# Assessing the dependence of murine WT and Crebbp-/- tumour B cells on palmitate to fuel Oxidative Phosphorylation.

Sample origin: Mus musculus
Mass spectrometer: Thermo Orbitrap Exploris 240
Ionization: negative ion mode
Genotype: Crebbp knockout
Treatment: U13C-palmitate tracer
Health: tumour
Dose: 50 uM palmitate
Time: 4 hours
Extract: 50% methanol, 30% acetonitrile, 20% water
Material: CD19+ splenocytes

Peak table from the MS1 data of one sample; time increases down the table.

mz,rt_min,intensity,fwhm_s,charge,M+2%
91.031,3.39,7.5e4,5,-,-
166.060,3.39,5.5e4,12,-,-
527.133,3.39,5.4e4,60,-,-
843.344,3.40,4.3e4,63,-,-
160.062,3.42,4.7e4,19,-,-
418.187,3.42,3.8e4,117,-,-
98.025,3.45,6.5e5,28,-,-
106.041,3.45,4.0e5,4,-,-
83.025,3.45,1.3e5,4,-,-
147.093,3.45,3.8e4,50,-,-
91.031,3.47,1.7e5,5,-,-
253.086,3.47,5.7e4,39,-,-
211.170,3.48,3.9e4,184,-,-
297.058,3.50,8.8e4,13,-,-
102.020,3.50,6.6e4,18,-,-
166.050,3.51,7.5e4,43,-,-
165.058,3.54,1.1e5,16,-,-
172.958,3.56,3.2e5,49,-,-
154.947,3.56,5.7e4,46,-,-
254.698,3.56,5.0e4,25,-,-
232.925,3.56,4.2e4,49,-,-
207.050,3.56,3.7e4,80,-,-
244.119,3.56,3.6e4,33,-,-
199.038,3.59,1.5e5,13,-,-
141.020,3.60,3.9e4,19,-,-
343.063,3.62,8.1e4,30,-,-
79.957,3.64,1.0e5,10,-,-
375.159,3.65,4.1e4,11,-,-
156.964,3.67,1.7e5,8,-,-
338.037,3.67,7.8e4,9,-,-
111.020,3.68,1.0e5,14,-,-
147.045,3.68,6.9e4,13,-,-
243.062,3.70,2.4e5,9,1,11
454.150,3.71,3.8e4,11,-,-
306.058,3.74,3.0e5,9,1,16
91.040,3.74,1.9e5,22,-,-
444.199,3.78,2.8e5,20,-,-
76.988,3.78,7.4e4,37,-,-
118.993,3.78,3.9e4,196,-,-
237.091,3.81,6.6e5,12,-,-
106.041,3.81,1.1e5,10,-,-
462.120,3.81,7.0e4,10,-,-
291.025,3.81,4.8e4,11,-,-
146.966,3.82,3.7e5,8,-,-
251.032,3.82,2.7e5,12,-,-
484.164,3.82,1.8e5,10,1,-
313.931,3.82,7.3e4,18,-,-
357.938,3.82,3.7e4,7,-,-
339.927,3.84,8.1e4,9,-,-
189.004,3.84,6.2e4,26,-,-
209.949,3.84,5.3e4,7,-,-
569.141,3.84,4.5e4,6,-,-
235.954,3.85,1.9e5,17,-,-
243.899,3.85,1.3e5,6,-,-
695.252,3.85,7.1e4,12,-,-
79.957,3.87,8.5e4,7,-,-
445.202,3.87,6.6e4,19,-,-
236.005,3.88,3.9e4,17,-,-
300.120,3.88,3.6e4,17,-,-
165.058,3.90,1.2e5,27,-,-
161.009,3.90,4.8e4,12,-,-
322.069,3.95,6.3e4,17,-,-
166.050,3.96,6.9e4,44,-,-
324.075,3.96,3.7e4,9,-,-
135.031,3.98,1.1e5,8,-,-
346.119,3.98,7.6e4,9,-,-
557.207,3.98,4.1e4,7,-,-
73.030,4.02,5.7e5,147,-,-
126.905,4.02,1.5e5,24,-,-
152.002,4.04,1.6e5,11,-,-
360.071,4.06,1.1e5,15,-,-
166.051,4.06,6.4e4,6,-,-
412.057,4.07,7.9e4,14,1,-
681.249,4.07,6.9e4,16,-,-
149.108,4.09,6.1e5,172,-,-
497.172,4.09,1.6e5,11,1,-
413.053,4.09,9.6e4,13,-,-
427.103,4.09,7.9e4,11,-,-
489.034,4.09,7.4e4,14,-,-
708.260,4.09,5.2e4,12,-,-
419.042,4.09,4.9e4,10,-,-
630.130,4.09,4.5e4,17,-,-
659.267,4.10,1.8e5,16,1,14
619.302,4.10,6.2e4,16,-,-
259.073,4.12,3.6e5,16,1,-
475.190,4.12,2.7e5,9,1,-
299.066,4.12,5.3e4,15,-,-
870.355,4.12,4.3e4,20,-,-
141.020,4.12,4.0e4,24,-,-
686.278,4.12,3.7e4,10,-,-
238.091,4.13,6.3e4,13,-,-
470.161,4.13,6.1e4,17,-,-
299.092,4.13,4.9e4,15,-,-
426.135,4.15,1.7e5,17,1,-
237.085,4.15,8.7e4,12,-,-
301.023,4.15,3.8e4,220,-,-
98.025,4.16,6.7e5,66,-,-
437.053,4.16,5.1e4,15,-,-
388.116,4.18,4.2e4,12,-,-
238.089,4.18,4.1e4,18,-,-
